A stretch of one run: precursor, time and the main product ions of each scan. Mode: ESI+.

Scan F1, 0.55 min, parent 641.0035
mass/charge: 186.906 193.008 244.962 245.935 246.920 247.933 286.900 287.039 327.999 332.124 562.009 586.346 598.447 602.021 603.038 618.892 619.964 641.010
rel. int.: 19 21 21 20 19 25 24 19 24 21 21 31 28 72 26 23 21 100

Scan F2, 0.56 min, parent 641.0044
mass/charge: 181.088 327.957 332.232 332.948 411.381 430.878 479.803 494.261 517.948 518.024 537.961 572.784 601.759 601.895 602.024 622.035 630.364 641.005
rel. int.: 15 18 26 25 23 16 15 16 16 17 19 15 19 20 100 33 18 70

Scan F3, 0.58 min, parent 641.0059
mass/charge: 204.972 254.922 415.959 453.999 510.956 518.007 532.729 538.004 542.001 553.301 579.023 582.008 596.002 598.913 602.026 603.021 619.959 641.007
rel. int.: 17 14 13 22 13 26 13 16 16 17 12 14 13 13 100 13 14 36

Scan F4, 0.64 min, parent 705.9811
mass/charge: 84.956 265.943 282.886 297.053 299.988 500.977 549.866 581.979 602.041 603.034 621.895 622.012 644.009 645.011 645.052 648.785 679.967 705.987
rel. int.: 6 6 6 6 6 8 7 8 13 10 6 6 100 17 8 8 9 34

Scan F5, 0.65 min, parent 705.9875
mass/charge: 183.065 246.921 264.893 268.003 306.906 372.275 391.973 447.358 477.152 505.961 509.288 602.023 603.031 640.579 643.930 644.009 645.004 705.978
rel. int.: 5 6 5 5 5 6 7 5 6 5 5 12 5 6 6 100 11 16

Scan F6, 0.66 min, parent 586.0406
mass/charge: 244.930 245.937 249.059 264.069 265.934 272.937 283.896 289.941 302.007 361.045 469.058 474.966 476.004 488.985 490.477 557.974 558.017 586.045
rel. int.: 18 10 10 9 8 10 8 13 9 8 8 10 15 8 12 11 80 100

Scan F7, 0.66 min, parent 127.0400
mass/charge: 82.064 84.958 90.904 102.969 108.044 110.059 120.986 127.039
rel. int.: 6 48 3 4 13 5 6 100

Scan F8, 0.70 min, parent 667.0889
mass/charge: 215.030 225.051 243.932 331.950 413.977 415.971 475.994 494.179 539.999 541.895 558.922 602.021 608.018 621.024 621.906 622.028 622.832 623.025
rel. int.: 3 3 4 6 3 3 6 4 11 3 3 4 3 3 6 100 3 11

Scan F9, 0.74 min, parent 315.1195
mass/charge: 105.033 112.117 149.059 150.059 157.086 158.928 185.049 197.029 225.225 228.047 255.016 263.072 264.087 266.093 279.148 280.915 286.094 313.133
rel. int.: 15 10 100 8 6 7 6 15 10 12 9 8 12 10 7 11 7 7

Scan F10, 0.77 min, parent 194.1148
mass/charge: 87.042 105.032 128.988 135.042 137.067 141.049 141.871 142.094 154.947 170.975 183.042 190.049 194.118
rel. int.: 6 8 8 8 6 5 6 6 13 14 8 7 100

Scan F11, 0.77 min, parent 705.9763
mass/charge: 88.113 197.012 320.972 351.901 397.490 398.019 460.001 481.124 539.974 562.793 602.023 603.016 622.036 641.007 644.008 645.005 646.023 646.354
rel. int.: 5 5 5 5 5 5 5 4 7 5 36 6 7 8 100 11 13 6

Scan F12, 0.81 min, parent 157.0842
mass/charge: 106.993 111.080 111.119 116.974 124.986 125.004 128.952 129.982 133.976 134.985 135.057 138.127 142.986 143.033 157.085
rel. int.: 25 7 6 8 7 54 16 6 13 9 7 6 16 8 100

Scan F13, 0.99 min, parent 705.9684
mass/charge: 76.993 84.914 88.111 382.940 423.014 444.828 452.848 493.382 519.129 602.017 622.059 644.011 645.025 646.002 677.989 678.233 703.234 705.976
rel. int.: 6 7 7 6 7 7 7 6 8 11 8 100 22 7 7 6 7 47

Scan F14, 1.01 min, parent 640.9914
mass/charge: 287.961 326.997 331.223 340.020 379.455 394.014 435.959 458.398 475.987 483.400 498.021 518.007 530.862 538.002 539.996 540.306 602.027 602.076
rel. int.: 58 37 58 35 37 45 40 53 42 45 34 60 55 55 37 39 100 56

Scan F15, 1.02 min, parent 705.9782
mass/charge: 107.970 247.933 272.949 297.983 340.933 393.969 413.930 471.835 519.022 593.919 601.977 602.025 622.033 638.962 644.014 644.800 645.015 705.976
rel. int.: 7 8 13 10 7 9 9 7 7 7 8 20 14 7 100 11 53 52

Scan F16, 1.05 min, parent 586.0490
mass/charge: 168.978 173.981 221.032 237.014 270.938 340.963 389.070 393.956 402.021 408.779 431.027 441.062 441.236 468.153 493.998 518.007 558.015 586.044
rel. int.: 5 7 8 9 6 8 13 15 9 7 10 9 6 6 6 7 35 100

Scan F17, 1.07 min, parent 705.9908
mass/charge: 86.096 186.989 248.992 265.873 349.975 352.406 370.431 482.437 512.886 534.795 562.020 602.025 602.812 622.030 642.958 644.007 645.010 685.994
rel. int.: 7 10 9 8 9 10 9 10 10 9 10 14 15 27 9 100 14 10

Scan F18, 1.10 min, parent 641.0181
mass/charge: 162.961 204.958 230.883 244.923 247.936 258.103 260.868 265.982 318.292 358.843 393.971 562.011 576.954 578.007 602.034 603.049 617.986 622.020
rel. int.: 23 20 19 20 28 19 18 20 18 22 23 21 22 21 100 20 19 21

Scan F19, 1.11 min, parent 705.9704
mass/charge: 82.944 169.020 184.948 189.022 329.960 336.942 397.948 418.402 488.360 518.037 544.914 595.949 602.030 617.977 622.028 644.007 645.005 705.976
rel. int.: 8 9 7 10 11 8 9 9 7 9 7 7 22 9 13 100 15 20

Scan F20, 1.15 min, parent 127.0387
mass/charge: 82.064 84.037 84.959 85.962 102.970 111.046 120.972 127.038
rel. int.: 6 6 85 6 21 5 10 100

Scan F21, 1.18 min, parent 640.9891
mass/charge: 231.916 243.926 287.900 291.946 302.936 314.948 322.007 328.052 356.111 388.822 393.952 499.878 510.878 582.021 601.895 602.022 617.970 622.040
rel. int.: 30 25 34 27 33 32 24 47 52 30 33 31 25 53 24 100 37 26

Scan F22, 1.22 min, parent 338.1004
mass/charge: 207.012 211.139 237.028 239.061 243.908 275.051 280.913 288.734 316.785 331.217 334.060
rel. int.: 33 30 36 31 31 34 41 41 39 100 43

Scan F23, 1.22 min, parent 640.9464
mass/charge: 227.959 246.921 310.998 314.200 399.218 411.964 423.382 444.842 501.991 519.434 536.451 540.013 558.011 561.935 562.010 583.022 602.023 622.016
rel. int.: 16 10 14 13 15 16 13 17 13 17 11 12 17 11 23 11 100 20

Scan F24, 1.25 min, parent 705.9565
mass/charge: 84.080 246.925 274.016 422.689 517.969 561.465 601.984 602.021 622.029 636.481 643.930 644.003 644.903 644.939 645.009 645.048 646.017 654.837
rel. int.: 9 12 9 9 10 9 10 21 21 10 14 100 13 9 32 22 17 13

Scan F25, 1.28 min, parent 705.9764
mass/charge: 83.024 258.967 265.225 289.956 341.021 397.868 409.027 455.984 496.924 539.999 611.649 620.351 622.033 643.911 644.011 645.017 650.487 705.985
rel. int.: 7 14 6 8 6 8 6 12 6 14 6 9 12 10 100 19 6 28

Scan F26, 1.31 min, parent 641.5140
mass/charge: 186.103 227.239 247.931 283.002 348.718 363.963 369.973 384.898 391.896 435.024 471.944 510.811 522.016 541.181 582.025 602.024 622.036 641.524
rel. int.: 28 29 28 29 37 31 28 38 29 36 29 48 30 33 40 100 34 60

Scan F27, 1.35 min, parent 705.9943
mass/charge: 245.940 310.091 349.953 393.971 403.030 435.363 438.255 477.150 499.934 602.011 619.999 622.033 623.042 642.980 643.937 644.014 645.026 705.988
rel. int.: 8 7 6 7 6 7 6 7 8 14 8 13 7 8 11 100 28 45

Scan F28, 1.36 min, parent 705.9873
mass/charge: 264.946 330.945 500.796 521.452 526.965 539.825 542.010 547.452 560.456 597.991 602.027 622.045 641.000 642.997 643.947 644.012 645.013 705.982
rel. int.: 6 5 6 6 9 6 6 6 5 5 24 9 6 6 13 100 13 56

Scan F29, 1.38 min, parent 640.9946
mass/charge: 204.977 246.920 247.934 326.890 413.986 416.946 424.266 467.546 467.713 522.511 537.997 562.014 582.011 602.012 603.028 605.044 620.166 640.997
rel. int.: 14 15 16 15 18 15 16 23 17 22 15 16 37 58 28 19 22 100

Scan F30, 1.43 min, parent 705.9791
mass/charge: 294.939 355.107 397.027 455.981 489.942 519.011 541.511 584.686 601.929 602.038 602.993 619.075 622.039 642.829 643.907 644.009 645.022 705.982
rel. int.: 3 3 3 3 3 3 3 4 3 10 3 4 4 4 5 100 18 34

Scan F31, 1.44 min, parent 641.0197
mass/charge: 158.955 245.943 282.050 298.127 310.940 381.931 423.039 432.982 465.518 487.782 522.006 537.800 540.014 541.969 550.866 582.013 597.418 602.022
rel. int.: 15 13 14 17 17 15 13 15 15 21 13 15 18 13 23 16 17 100

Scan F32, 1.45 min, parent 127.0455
mass/charge: 82.036 82.062 83.049 84.959 99.041 102.958 102.977 109.032 109.063 110.060
rel. int.: 6 12 5 100 5 9 15 13 12 18

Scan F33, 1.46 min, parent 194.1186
mass/charge: 131.951 135.027 135.041 135.094 147.044 166.999 170.065 172.975 183.016 194.120
rel. int.: 7 4 8 6 5 5 7 13 6 100

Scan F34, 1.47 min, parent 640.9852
mass/charge: 122.024 164.985 289.958 305.957 353.901 373.963 416.815 417.851 446.979 456.022 466.977 502.001 518.003 563.032 602.005 604.060 620.897 621.998
rel. int.: 49 44 49 49 34 54 39 51 34 34 39 34 100 85 73 46 36 95

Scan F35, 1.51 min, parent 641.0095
mass/charge: 166.005 191.965 224.884 244.216 254.936 284.898 284.970 331.138 356.893 397.970 455.994 498.888 528.821 562.000 565.982 602.021 603.022 641.010
rel. int.: 6 6 8 7 7 9 7 7 7 7 9 7 7 8 7 54 17 100

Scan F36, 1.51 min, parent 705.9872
mass/charge: 83.021 84.958 88.116 268.986 307.966 324.063 399.809 440.467 523.084 546.733 582.010 602.022 643.875 643.943 644.015 645.017 685.986 705.981
rel. int.: 8 7 9 7 7 7 8 7 9 7 8 17 7 12 100 15 7 66

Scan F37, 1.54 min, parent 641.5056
mass/charge: 212.914 221.026 341.077 358.193 468.436 473.802 474.705 486.961 510.073 518.014 582.019 582.724 602.016 602.059 603.032 617.977 622.029 641.503
rel. int.: 19 20 22 22 32 22 19 24 19 43 26 24 95 29 37 28 22 100

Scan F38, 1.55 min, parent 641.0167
mass/charge: 191.958 245.936 288.936 300.960 340.896 361.017 410.159 466.022 519.002 537.059 561.909 567.012 582.023 602.014 603.030 623.111 637.527 637.979
rel. int.: 23 18 16 18 19 16 16 20 18 16 15 20 21 100 16 19 17 24

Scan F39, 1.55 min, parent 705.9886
mass/charge: 324.661 329.012 397.028 407.820 485.215 533.859 562.012 586.505 602.027 603.024 613.001 635.651 637.973 644.011 645.004 685.946 686.004 705.988
rel. int.: 8 6 6 5 6 6 10 5 15 7 5 6 5 100 10 6 6 39

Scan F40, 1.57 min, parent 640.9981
mass/charge: 182.967 245.934 248.935 262.939 324.954 350.919 359.219 416.970 479.995 482.890 497.945 501.987 552.242 602.024 617.967 622.018 623.041 640.999
rel. int.: 10 17 12 11 11 11 12 11 13 11 15 10 14 58 15 12 14 100

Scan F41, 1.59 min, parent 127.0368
mass/charge: 82.057 84.958 85.963 102.963 109.026 110.009 110.042 116.969 120.979 125.129 127.039
rel. int.: 8 77 6 7 6 9 11 5 6 11 100

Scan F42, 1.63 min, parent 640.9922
mass/charge: 165.078 207.988 242.933 245.002 250.930 272.031 404.956 441.029 452.145 455.991 501.998 582.030 583.032 590.076 602.023 603.028 621.996 637.952
rel. int.: 25 16 19 16 19 18 16 16 18 18 18 17 18 19 100 35 17 16

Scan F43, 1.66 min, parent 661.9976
mass/charge: 289.947 292.896 309.000 311.946 333.951 355.976 405.176 466.943 477.977 511.123 555.988 562.007 597.760 602.035 622.024 641.001 641.505 659.981
rel. int.: 10 10 9 12 14 9 9 9 12 9 10 11 9 14 100 9 8 18

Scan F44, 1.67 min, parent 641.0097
mass/charge: 188.919 267.950 300.101 305.251 355.021 358.955 382.473 383.924 429.713 436.076 462.870 537.467 556.755 582.008 602.026 603.024 637.976 638.272
rel. int.: 11 10 12 11 11 10 14 10 17 10 11 11 10 11 100 14 17 10

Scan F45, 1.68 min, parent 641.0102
mass/charge: 247.936 312.189 348.996 353.014 432.017 481.120 515.471 521.991 524.973 540.013 546.768 562.015 593.463 602.017 603.025 604.047 622.026 641.006
rel. int.: 14 11 11 11 10 13 10 11 13 13 11 12 10 52 13 10 10 100

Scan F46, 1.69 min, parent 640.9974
mass/charge: 204.951 246.920 286.943 350.941 373.962 427.483 449.469 478.905 505.981 514.531 542.001 562.019 582.022 602.019 603.022 617.947 631.033 641.006
rel. int.: 12 11 10 11 17 10 12 15 14 12 11 27 24 30 19 14 12 100

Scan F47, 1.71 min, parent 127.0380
mass/charge: 84.956 100.048 102.962 108.040 109.016 120.970 127.039
rel. int.: 31 4 7 5 5 9 100

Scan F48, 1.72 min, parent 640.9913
mass/charge: 200.944 228.930 373.961 423.760 455.998 481.928 508.463 523.165 524.915 543.028 559.051 602.020 603.030 617.992 622.040 634.973 637.979 641.000
rel. int.: 8 10 9 8 7 9 9 8 8 10 8 36 14 8 8 9 12 100

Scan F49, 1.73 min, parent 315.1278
mass/charge: 95.045 113.992 135.022 149.060 150.065 204.897 221.055 222.991 227.155 232.922 239.128 248.902 250.934 291.892 299.253 310.959 313.213
rel. int.: 4 7 10 100 11 6 9 5 7 5 4 4 5 4 4 6 4

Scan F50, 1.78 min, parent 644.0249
mass/charge: 122.990 170.969 192.965 194.949 236.985 358.242 371.960 402.025 432.986 433.232 505.504 518.015 602.021 603.029 622.035 637.158 641.004 641.510
rel. int.: 9 13 15 10 9 9 9 11 9 15 10 10 50 11 25 9 100 37

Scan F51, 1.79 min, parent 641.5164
mass/charge: 222.957 264.068 285.947 288.940 297.990 328.087 374.339 392.021 393.981 435.981 436.979 475.956 508.853 520.003 582.020 602.021 622.060 638.951
rel. int.: 17 22 16 30 17 20 16 16 21 17 18 16 16 21 27 100 21 18

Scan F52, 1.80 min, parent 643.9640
mass/charge: 284.969 296.943 328.989 359.272 365.129 413.319 436.752 437.858 477.999 518.001 519.394 542.995 575.956 583.044 602.018 604.998 640.994 641.511
rel. int.: 11 13 10 10 12 10 9 9 10 13 14 9 11 12 43 10 100 27

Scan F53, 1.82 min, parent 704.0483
mass/charge: 215.000 245.948 373.457 394.993 524.494 527.849 542.018 573.955 602.020 604.025 621.975 622.019 641.508 643.790 644.013 645.019 646.018 652.774
rel. int.: 10 9 8 8 8 7 8 7 21 8 10 10 9 8 100 11 7 8

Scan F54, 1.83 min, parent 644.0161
mass/charge: 185.948 270.922 331.955 365.074 368.962 499.604 518.004 567.144 582.017 597.950 602.017 603.025 622.045 641.017 641.251 641.505 642.013 644.010
rel. int.: 2 2 2 2 1 2 3 1 2 2 9 2 2 13 3 3 3 100

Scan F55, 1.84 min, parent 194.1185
mass/charge: 135.042 139.076 149.133 158.936 170.002 170.973 171.035 172.958 176.141 188.997 190.957 194.115
rel. int.: 22 6 7 5 5 7 6 10 6 7 6 100

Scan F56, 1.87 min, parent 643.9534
mass/charge: 155.068 184.944 230.900 247.931 272.948 308.952 363.220 385.019 496.062 576.974 602.022 602.995 603.022 609.322 641.003 641.489 641.533 643.945
rel. int.: 16 19 16 21 17 16 16 17 20 18 94 22 30 19 100 21 18 21

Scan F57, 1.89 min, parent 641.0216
mass/charge: 271.067 272.940 314.947 358.910 375.740 385.450 413.015 419.976 494.956 495.842 514.283 516.796 582.016 596.415 602.018 603.022 612.314 633.462
rel. int.: 44 64 44 56 42 45 44 45 50 61 48 47 64 47 100 55 53 52

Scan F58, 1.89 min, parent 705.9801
mass/charge: 136.989 204.000 241.859 329.930 372.788 372.952 496.990 500.052 501.796 542.146 554.133 602.036 614.387 643.883 644.012 645.013 688.711 705.976
rel. int.: 9 10 8 8 9 8 15 11 11 8 8 10 8 8 100 31 9 45

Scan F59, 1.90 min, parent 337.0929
mass/charge: 164.964 177.001 177.040 190.964 210.900 273.022 279.039 285.036 295.916 309.104 310.869 312.010 313.078 331.217 333.062 335.164 335.227
rel. int.: 44 56 64 72 97 69 44 56 58 58 56 61 53 100 50 67 47

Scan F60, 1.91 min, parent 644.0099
mass/charge: 82.057 386.413 391.763 419.192 429.808 435.992 498.030 501.124 519.996 522.003 588.427 592.415 602.027 622.033 641.005 641.510 641.929 644.012
rel. int.: 2 1 1 1 1 1 1 1 1 1 1 1 4 2 15 4 2 100

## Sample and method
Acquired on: impact
Method: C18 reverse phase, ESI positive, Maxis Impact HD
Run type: standard
Dataset: Malawi Legume Study
